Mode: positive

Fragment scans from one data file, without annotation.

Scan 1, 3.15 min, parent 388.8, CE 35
209.0 (I=27)
210.8 (I=15)
233.0 (I=13)
247.4 (I=15)
256.8 (I=15)
273.0 (I=18)
296.4 (I=15)
299.0 (I=14)
312.3 (I=33)
313.1 (I=100)
314.2 (I=33)
316.2 (I=16)
318.2 (I=13)
325.1 (I=13)
330.2 (I=18)
331.1 (I=16)
333.3 (I=15)
334.1 (I=14)
344.2 (I=13)
345.1 (I=18)
347.2 (I=23)
350.4 (I=24)
351.3 (I=25)
352.4 (I=13)
361.2 (I=22)
362.2 (I=13)
366.0 (I=16)
368.4 (I=20)
369.3 (I=48)
370.2 (I=73)
371.3 (I=52)
376.9 (I=27)
379.5 (I=24)
385.4 (I=28)
386.3 (I=16)
389.1 (I=59)

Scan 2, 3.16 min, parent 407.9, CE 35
262.9 (I=10)
285.0 (I=14)
297.6 (I=10)
299.0 (I=10)
315.5 (I=20)
322.2 (I=9)
325.4 (I=9)
327.2 (I=12)
335.2 (I=14)
344.4 (I=9)
345.5 (I=9)
347.5 (I=19)
351.2 (I=12)
354.8 (I=9)
361.7 (I=10)
363.4 (I=27)
364.1 (I=18)
365.9 (I=80)
367.1 (I=30)
379.3 (I=14)
381.5 (I=9)
383.4 (I=25)
384.1 (I=100)
385.1 (I=21)
389.3 (I=27)
390.2 (I=62)
391.2 (I=10)
396.9 (I=11)
398.5 (I=32)
399.2 (I=19)
400.0 (I=12)
401.2 (I=29)
401.9 (I=99)
402.9 (I=51)
406.0 (I=9)
407.8 (I=55)

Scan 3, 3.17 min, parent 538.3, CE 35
247.1 (I=4)
256.2 (I=61)
265.1 (I=4)
281.2 (I=6)
282.3 (I=100)
298.6 (I=7)
299.8 (I=17)
300.7 (I=5)
310.2 (I=20)
327.0 (I=8)
327.9 (I=12)
519.8 (I=9)
521.0 (I=10)

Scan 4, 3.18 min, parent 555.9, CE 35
283.1 (I=6)
284.5 (I=10)
299.3 (I=23)
300.1 (I=10)
301.0 (I=7)
311.4 (I=11)
312.3 (I=11)
313.3 (I=25)
316.6 (I=14)
327.3 (I=16)
340.3 (I=58)
341.4 (I=100)
345.0 (I=6)
367.4 (I=8)
371.9 (I=6)
414.9 (I=10)
427.9 (I=6)
473.5 (I=7)
475.4 (I=14)
481.3 (I=12)
491.1 (I=10)
496.3 (I=23)
498.7 (I=9)
499.6 (I=13)
511.1 (I=10)
512.3 (I=9)
514.2 (I=10)
531.4 (I=9)
532.3 (I=11)
536.1 (I=13)
537.2 (I=83)
538.4 (I=20)
548.3 (I=6)
553.1 (I=8)
554.2 (I=20)
555.9 (I=26)

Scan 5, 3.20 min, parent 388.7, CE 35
238.8 (I=14)
273.1 (I=14)
275.1 (I=22)
281.8 (I=16)
303.9 (I=22)
311.3 (I=19)
312.2 (I=15)
313.2 (I=100)
314.2 (I=15)
315.2 (I=20)
330.5 (I=18)
331.1 (I=28)
332.1 (I=25)
333.2 (I=24)
343.9 (I=25)
345.1 (I=18)
347.3 (I=24)
350.6 (I=18)
351.3 (I=31)
361.2 (I=16)
363.7 (I=15)
365.0 (I=19)
367.7 (I=24)
368.9 (I=36)
370.1 (I=88)
371.2 (I=46)
373.3 (I=14)
374.2 (I=19)
376.5 (I=20)
379.4 (I=16)
380.3 (I=15)
382.7 (I=13)
384.4 (I=19)
385.4 (I=26)
388.5 (I=25)
389.1 (I=31)

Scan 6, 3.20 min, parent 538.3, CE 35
256.2 (I=48)
282.2 (I=100)
283.2 (I=4)
299.0 (I=4)
299.8 (I=18)
300.8 (I=6)
309.4 (I=4)
310.1 (I=26)
326.9 (I=10)
327.8 (I=18)
519.5 (I=4)
520.3 (I=6)
521.0 (I=8)

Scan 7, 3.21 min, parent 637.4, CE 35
525.3 (I=100)
581.4 (I=7)
618.5 (I=7)

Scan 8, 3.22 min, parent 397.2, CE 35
168.8 (I=46)
182.8 (I=49)
186.8 (I=19)
197.0 (I=44)
200.7 (I=18)
268.9 (I=17)
271.1 (I=86)
294.2 (I=17)
303.3 (I=36)
308.3 (I=21)
309.3 (I=22)
310.2 (I=19)
313.2 (I=16)
321.2 (I=19)
326.2 (I=16)
327.2 (I=34)
329.2 (I=15)
333.2 (I=61)
336.2 (I=31)
337.4 (I=72)
341.2 (I=20)
351.2 (I=41)
353.1 (I=33)
354.0 (I=34)
355.0 (I=100)
356.0 (I=94)
368.1 (I=19)
369.0 (I=66)
370.8 (I=19)
373.9 (I=15)
378.2 (I=16)
379.2 (I=66)
382.4 (I=22)
387.1 (I=30)
392.9 (I=15)
397.2 (I=43)

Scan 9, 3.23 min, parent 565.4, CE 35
282.3 (I=32)
283.3 (I=28)
308.1 (I=24)
309.4 (I=17)
310.2 (I=100)
326.0 (I=6)
327.0 (I=29)
327.8 (I=57)
335.3 (I=8)
336.3 (I=13)
352.9 (I=13)
353.9 (I=30)
355.0 (I=9)
546.6 (I=7)
547.4 (I=6)
565.1 (I=6)

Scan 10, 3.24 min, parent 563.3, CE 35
281.2 (I=4)
308.2 (I=11)
333.3 (I=9)
335.2 (I=44)
350.9 (I=7)
352.1 (I=9)
352.9 (I=100)
544.6 (I=4)
545.3 (I=12)

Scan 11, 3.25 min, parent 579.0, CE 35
280.2 (I=6)
295.2 (I=9)
296.2 (I=9)
297.1 (I=6)
310.2 (I=5)
313.1 (I=10)
314.0 (I=5)
322.0 (I=33)
323.1 (I=7)
324.2 (I=10)
333.1 (I=6)
334.3 (I=10)
335.2 (I=22)
336.2 (I=56)
337.3 (I=8)
338.4 (I=5)
339.6 (I=9)
350.5 (I=19)
351.2 (I=32)
352.0 (I=11)
352.9 (I=44)
353.9 (I=100)
355.0 (I=17)
366.8 (I=6)
367.9 (I=14)
368.9 (I=41)
450.6 (I=10)
515.3 (I=7)
537.5 (I=13)
555.4 (I=9)
560.4 (I=33)
561.5 (I=57)
563.1 (I=15)
569.3 (I=8)
570.1 (I=6)
579.1 (I=36)

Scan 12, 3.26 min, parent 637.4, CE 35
525.3 (I=100)
581.3 (I=9)
618.5 (I=6)
